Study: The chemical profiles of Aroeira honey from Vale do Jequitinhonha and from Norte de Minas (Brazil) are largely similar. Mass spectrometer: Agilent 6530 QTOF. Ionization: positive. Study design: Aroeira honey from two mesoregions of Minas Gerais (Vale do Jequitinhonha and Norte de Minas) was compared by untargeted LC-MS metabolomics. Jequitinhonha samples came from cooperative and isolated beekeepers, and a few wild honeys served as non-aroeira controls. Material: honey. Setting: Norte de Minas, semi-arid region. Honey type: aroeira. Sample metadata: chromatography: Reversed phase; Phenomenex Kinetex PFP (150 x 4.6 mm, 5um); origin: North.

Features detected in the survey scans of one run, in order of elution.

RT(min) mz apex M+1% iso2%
2.36 386.163 1.2e3 - -
2.36 229.117 1.2e3 - -
2.36 225.034 1.0e3 - -
2.37 238.122 4.0e3 - -
2.37 405.098 3.1e3 - -
2.37 124.991 2.9e3 - -
2.37 453.030 2.7e3 - -
2.37 265.139 2.1e3 - -
2.37 218.104 2.0e3 - -
2.37 213.087 2.0e3 - -
2.37 399.082 2.0e3 - -
2.37 152.070 2.0e3 - -
2.37 294.004 1.5e3 - -
2.37 125.033 1.4e3 - -
2.37 481.078 1.4e3 - -
2.37 140.963 1.4e3 - -
2.37 398.164 1.3e3 - -
2.37 274.088 1.2e3 - -
2.37 189.012 1.1e3 - -
2.38 216.087 4.2e3 - -
2.38 174.076 2.9e3 - -
2.38 414.161 2.7e3 - -
2.38 497.057 2.5e3 - -
2.38 471.182 2.2e3 - -
2.38 405.050 1.9e3 - -
2.38 348.128 1.7e3 - -
2.38 273.104 1.6e3 - -
2.38 170.082 1.5e3 - -
2.38 236.108 1.4e3 - -
2.38 339.059 1.4e3 - -
2.38 208.040 1.3e3 - -
2.38 172.096 1.3e3 - -
2.38 314.137 1.3e3 - -
2.38 417.056 1.3e3 - -
2.38 128.070 1.2e3 - -
2.38 130.992 1.1e3 - -
2.38 480.181 1.1e3 - -
2.38 111.055 1.0e3 - -
2.39 272.964 4.2e3 - -
2.39 290.123 3.9e3 - -
2.39 307.060 3.9e3 - -
2.39 262.129 3.8e3 - -
2.39 307.011 3.5e3 - -
2.39 198.122 3.4e3 - -
2.39 381.144 2.8e3 - -
2.39 428.177 2.4e3 - -
2.39 597.110 2.2e3 - -
2.39 252.140 2.0e3 - -
2.39 412.181 1.9e3 - -
2.39 202.107 1.9e3 - -
2.39 244.118 1.9e3 - -
2.39 126.970 1.8e3 - -
2.39 297.013 1.8e3 - -
2.39 349.070 1.7e3 - -
2.39 337.172 1.5e3 - -
2.39 202.042 1.4e3 - -
2.39 174.044 1.3e3 - -
2.39 368.156 1.3e3 - -
2.39 252.958 1.3e3 - -
2.39 256.128 1.2e3 - -
2.39 114.996 1.2e3 - -
2.40 293.084 4.2e3 - -
2.40 250.129 4.1e3 14 -
2.40 216.980 3.5e3 - -
2.40 232.122 3.3e3 - -
2.40 232.082 3.2e3 - -
2.40 216.123 3.2e3 - -
2.40 126.948 2.9e3 - -
2.40 102.056 2.8e3 - -
2.40 397.073 2.8e3 - -
2.40 155.025 2.5e3 - -
2.40 494.199 2.1e3 - -
2.40 259.041 1.7e3 - -
2.40 185.029 1.4e3 - -
2.40 291.123 1.3e3 - -
2.40 172.972 1.2e3 - -
2.40 396.154 1.1e3 - -
2.40 217.029 9.8e2 - -
2.40 187.018 4.0e3 - -
2.40 217.153 3.5e3 - -
2.40 229.028 2.7e3 - -
2.40 449.002 2.6e3 - -
2.40 126.022 2.4e3 - -
2.40 183.049 2.2e3 - -
2.40 220.082 1.5e3 - -
2.40 167.028 1.5e3 - -
2.40 268.102 1.4e3 - -
2.40 495.015 1.0e3 - -
2.40 202.073 1.0e3 - -
2.41 695.206 4.3e3 - -
2.41 337.023 4.2e3 - -
2.41 259.091 3.9e3 - -
2.41 542.153 3.9e3 - -
2.41 547.145 3.8e3 26 -
2.41 187.079 3.4e3 - -
2.41 261.028 3.4e3 - -
2.41 364.093 3.3e3 - -
2.41 273.082 3.1e3 - -
2.41 379.089 2.6e3 - -
2.41 759.163 2.4e3 - -
2.41 245.050 2.2e3 - -
2.41 199.033 2.2e3 - -
2.41 144.020 2.0e3 - -
2.41 505.631 1.8e3 - -
2.41 499.072 1.4e3 - -
2.41 369.587 1.3e3 - -
2.42 363.605 3.2e3 - -
2.42 622.170 2.3e3 66 -
2.42 277.102 1.9e3 - -
2.42 110.013 1.8e3 - -
2.42 606.186 1.7e3 58 -
2.42 1013.309 1.5e3 - -
2.42 611.051 1.3e3 - -
2.42 526.166 1.3e3 - -
2.43 182.996 2.9e3 - -
2.43 140.986 2.6e3 - -
2.43 140.023 2.1e3 - -
2.43 132.066 2.0e3 - -
2.43 152.023 1.8e3 - -
2.43 137.018 1.6e3 - -
2.43 243.018 1.2e3 - -
2.44 649.219 2.7e3 39 -
2.44 270.066 2.4e3 - -
2.44 204.085 2.4e3 - -
2.44 811.270 1.6e3 - -
2.44 161.064 1.3e3 - -
2.44 973.327 1.2e3 - -
2.45 282.074 3.2e3 - -
2.45 487.167 2.3e3 - -
2.45 173.029 1.9e3 - -
2.45 192.047 1.9e3 - -
2.45 938.792 1.1e3 - -
2.45 101.008 1.6e3 - -
2.45 102.091 1.1e3 - -
2.46 311.074 3.8e3 - -
2.46 130.087 3.1e3 - -
2.46 146.022 2.7e3 - -
2.46 125.060 2.1e3 - -
2.46 249.115 1.8e3 - -
2.46 705.193 1.7e3 - -
2.46 506.140 1.7e3 - -
2.46 250.126 1.5e3 - -
2.46 435.634 1.4e3 - -
2.46 688.180 1.2e3 - -
2.46 525.665 1.2e3 - -
2.46 227.053 1.0e3 - -
2.46 721.147 1.0e3 - -
2.47 343.143 4.0e3 - -
2.47 489.099 3.5e3 29 -
2.47 758.233 2.5e3 - -
2.47 630.222 2.2e3 - -
2.47 141.054 2.1e3 - -
2.47 379.031 1.9e3 - -
2.47 596.671 1.6e3 - -
2.47 148.055 1.6e3 - -
2.47 587.163 1.4e3 - -
2.47 436.133 1.3e3 - -
2.47 167.067 1.3e3 - -
2.47 677.696 1.2e3 - -
2.47 159.043 1.0e3 - -
2.47 507.115 1.0e3 - -
2.47 330.092 1.0e3 - -
2.48 515.145 4.3e3 48 -
2.48 195.065 4.0e3 - -
2.48 266.123 3.9e3 - -
2.48 161.060 3.9e3 - -
2.48 129.053 3.6e3 - -
2.48 119.048 3.5e3 - -
2.48 364.081 3.5e3 - -
2.48 434.618 2.9e3 - -
2.48 344.087 2.6e3 - -
2.48 361.084 2.6e3 - -
2.48 167.031 1.9e3 - -
2.48 213.076 1.8e3 - -
2.48 425.113 1.7e3 49 -
2.48 455.117 1.6e3 - -
2.48 703.207 1.5e3 - -
2.48 442.107 1.4e3 - -
2.48 523.138 1.4e3 - -
2.48 839.247 1.3e3 - -
2.48 197.081 1.0e3 - -
2.49 101.023 3.5e3 - -
2.49 137.022 3.4e3 - -
2.49 403.124 3.4e3 - -
2.49 121.064 3.3e3 - -
2.49 351.107 2.7e3 - -
2.49 613.196 2.6e3 - -
2.49 133.063 2.5e3 - -
2.49 729.244 2.5e3 - -
2.49 175.040 2.3e3 - -
2.49 405.137 1.9e3 - -
2.49 565.176 1.7e3 - -
2.49 105.070 1.6e3 - -
2.49 167.070 1.5e3 - -
2.49 721.216 1.5e3 - -
2.49 131.049 1.4e3 - -
2.49 197.044 1.2e3 - -
2.49 379.208 1.1e3 - -
2.49 100.048 1.1e3 - -
2.49 761.207 1.0e3 - -
2.50 153.054 4.1e3 - -
2.50 119.050 4.1e3 - -
2.50 155.026 3.9e3 - -
2.50 567.191 3.7e3 37 -
2.50 559.165 3.0e3 28 -
2.50 243.086 3.0e3 - -
2.50 179.070 2.9e3 - -
2.50 183.062 2.8e3 - -
2.50 113.023 2.7e3 - -
2.50 901.281 2.6e3 49 -
2.50 117.055 2.2e3 - -
2.50 282.118 2.1e3 - -
2.50 919.287 2.0e3 84 -
2.50 217.049 2.0e3 - -
2.50 345.059 1.8e3 - -
2.50 187.061 1.6e3 - -
2.50 261.097 1.6e3 - -
2.50 486.181 1.5e3 - -
2.50 255.083 1.5e3 - -
2.50 256.079 1.4e3 - -
2.50 136.050 1.3e3 - -
2.50 226.078 1.2e3 - -
2.50 617.169 1.1e3 - -
2.50 891.293 1.1e3 - -
2.50 344.145 1.1e3 - -
2.50 759.235 1.0e3 - -
2.51 374.164 2.5e3 - -
2.51 126.056 2.4e3 - -
2.51 369.116 2.4e3 - -
2.51 326.116 2.0e3 - -
2.51 421.135 1.7e3 - -
2.51 797.231 1.6e3 - -
2.51 1063.334 1.2e3 - -
2.51 112.046 1.0e3 - -
2.51 121.029 3.5e3 - -
2.51 186.076 2.6e3 - -
2.51 246.097 2.3e3 - -
2.51 308.172 1.2e3 - -
2.52 1319.411 2.1e3 - -
2.52 471.183 1.7e3 - -
2.52 1001.801 1.1e3 97 -
2.53 687.178 4.2e3 - -
2.53 666.245 3.4e3 41 -
2.53 653.188 2.3e3 - -
2.53 1481.460 1.1e3 - -
2.54 116.107 3.4e3 - -
2.54 1157.357 2.8e3 55 -
2.54 276.110 2.0e3 - -
2.54 384.082 1.7e3 - -
2.54 349.132 1.7e3 - -
2.54 382.138 1.2e3 - -
2.54 1337.415 1.0e3 - -
2.54 759.162 1.0e3 - -
2.54 1163.350 1.0e3 - -
2.55 929.278 2.1e3 69 -
2.55 103.039 2.1e3 - -
2.55 1181.362 1.7e3 - -
2.55 1175.367 1.3e3 - -
2.55 1082.327 1.2e3 93 -
2.55 1172.357 1.2e3 83 -
2.55 256.082 1.1e3 - -
2.56 1013.316 3.6e3 43 30
2.56 522.204 3.3e3 29 -
2.56 242.102 3.1e3 - -
2.56 250.128 2.7e3 - -
2.56 641.189 2.0e3 - -
2.56 775.214 1.5e3 - -
2.56 723.188 1.4e3 - -
2.56 920.776 1.2e3 - -
2.56 1253.375 1.1e3 - -
2.56 1181.869 1.0e3 - -
2.56 848.255 2.7e3 65 -
2.56 479.140 2.1e3 - -
2.56 659.200 2.0e3 - -
2.56 1100.338 2.0e3 72 -
2.56 1010.305 1.8e3 61 -
2.56 294.119 1.5e3 - -
2.56 758.222 1.4e3 - -
2.56 318.131 1.3e3 - -
2.56 856.241 1.2e3 - -
2.56 937.266 1.2e3 - -
2.56 839.253 1.2e3 79 -
2.57 497.148 4.1e3 - -
2.57 351.069 3.2e3 - -
2.57 361.079 3.1e3 - -
2.57 274.078 2.7e3 - -
2.57 613.163 2.3e3 66 -
2.57 871.249 1.8e3 - -
2.57 412.181 1.6e3 - -
2.57 114.055 1.6e3 - -
2.57 205.082 1.6e3 - -
2.57 293.090 1.6e3 - -
2.57 596.175 1.5e3 - -
2.57 623.167 1.4e3 - -
2.57 694.191 1.4e3 - -
2.57 150.028 1.3e3 - -
2.57 721.149 1.3e3 - -
2.57 369.586 1.1e3 - -
2.58 938.285 4.1e3 78 -
2.58 767.228 3.8e3 75 -
2.58 622.167 3.6e3 50 -
2.58 330.138 3.5e3 - -
2.58 217.067 3.2e3 - -
2.58 110.070 2.9e3 - -
2.58 1019.309 2.8e3 72 -
2.58 858.262 2.7e3 54 -
2.58 273.081 2.5e3 - -
2.58 577.107 2.0e3 - -
2.58 166.057 1.8e3 - -
2.58 210.077 1.7e3 - -
2.58 442.106 1.6e3 - -
2.58 541.144 1.6e3 - -
2.58 275.064 1.5e3 - -
2.58 1091.330 1.5e3 71 -
2.58 228.086 1.4e3 - -
2.58 275.990 1.4e3 - -
2.58 369.110 1.3e3 - -
2.58 720.139 1.3e3 - -
2.58 428.176 1.3e3 - -
2.58 290.159 1.2e3 - -
2.58 200.545 1.2e3 - -
2.58 202.107 1.1e3 - -
2.58 775.714 1.0e3 - -
2.59 114.091 3.0e3 - -
2.59 420.164 2.8e3 - -
2.59 143.019 2.2e3 - -
2.59 597.187 2.0e3 51 -
2.59 853.254 2.0e3 - -
2.59 124.997 2.0e3 - -
2.59 301.141 1.8e3 - -
2.59 376.161 1.7e3 - -
2.59 1100.836 1.3e3 130 -
2.59 453.107 1.3e3 - -
2.59 286.095 1.3e3 - -
2.59 1027.800 1.0e3 - -
2.60 385.089 3.0e3 - -
2.60 416.166 2.1e3 - -
2.60 946.275 1.9e3 89 -
2.60 687.719 1.9e3 99 -
2.60 356.147 1.7e3 - -
2.60 849.773 1.6e3 92 -
2.60 558.087 1.4e3 - -
2.60 396.035 1.3e3 - -
2.60 947.785 1.3e3 92 -
2.60 229.029 1.0e3 - -
2.60 1182.380 9.9e2 - -
2.61 865.245 4.3e3 46 37
2.61 245.160 4.2e3 - -
2.61 691.204 3.9e3 - -
2.61 278.092 3.4e3 - -
2.61 126.054 2.3e3 - -
2.61 865.749 2.1e3 94 -
2.61 1190.370 2.0e3 91 -
2.61 170.081 1.4e3 - -
2.61 705.187 2.9e3 - -
2.61 337.020 2.1e3 - -
2.61 512.195 1.6e3 - -
2.61 692.197 1.2e3 - -
2.61 773.107 1.1e3 - -
2.61 1361.425 1.1e3 - -
2.61 1288.390 9.9e2 145 -
2.62 1117.330 2.3e3 94 -
2.62 215.104 1.2e3 - -
2.63 548.158 3.4e3 - -
2.63 285.055 3.2e3 - -
2.63 901.213 3.1e3 29 -
2.63 1280.400 2.8e3 115 -
2.63 778.231 2.4e3 - -
2.63 270.097 1.7e3 - -
2.63 525.656 1.6e3 - -
2.63 211.058 1.4e3 - -
2.63 1118.834 1.0e3 - -
2.64 1063.264 4.1e3 50 23
2.64 516.659 2.6e3 - -
2.64 1047.288 2.5e3 44 -
2.64 370.155 2.5e3 - -
2.64 526.144 1.5e3 - -
2.64 1083.266 1.5e3 - -
2.64 885.237 1.2e3 - -
2.64 526.211 1.1e3 - -
2.65 206.047 2.5e3 - -
2.65 451.609 1.6e3 - -
2.65 1089.278 1.4e3 - -
2.65 214.039 1.3e3 - -
2.65 549.150 1.1e3 - -
2.65 1085.258 1.0e3 - -
2.65 279.094 1.0e3 - -
2.66 221.020 2.8e3 - -
2.66 291.067 1.8e3 - -
2.66 439.052 1.6e3 - -
2.67 248.113 4.2e3 - -
2.67 407.104 1.4e3 - -
2.67 649.129 1.4e3 - -
2.67 124.077 1.4e3 - -
2.67 163.039 1.3e3 - -
2.67 117.053 1.3e3 - -
2.67 445.118 1.1e3 - -
2.67 291.040 3.4e3 - -
2.67 358.148 3.3e3 - -
2.67 275.066 1.7e3 - -
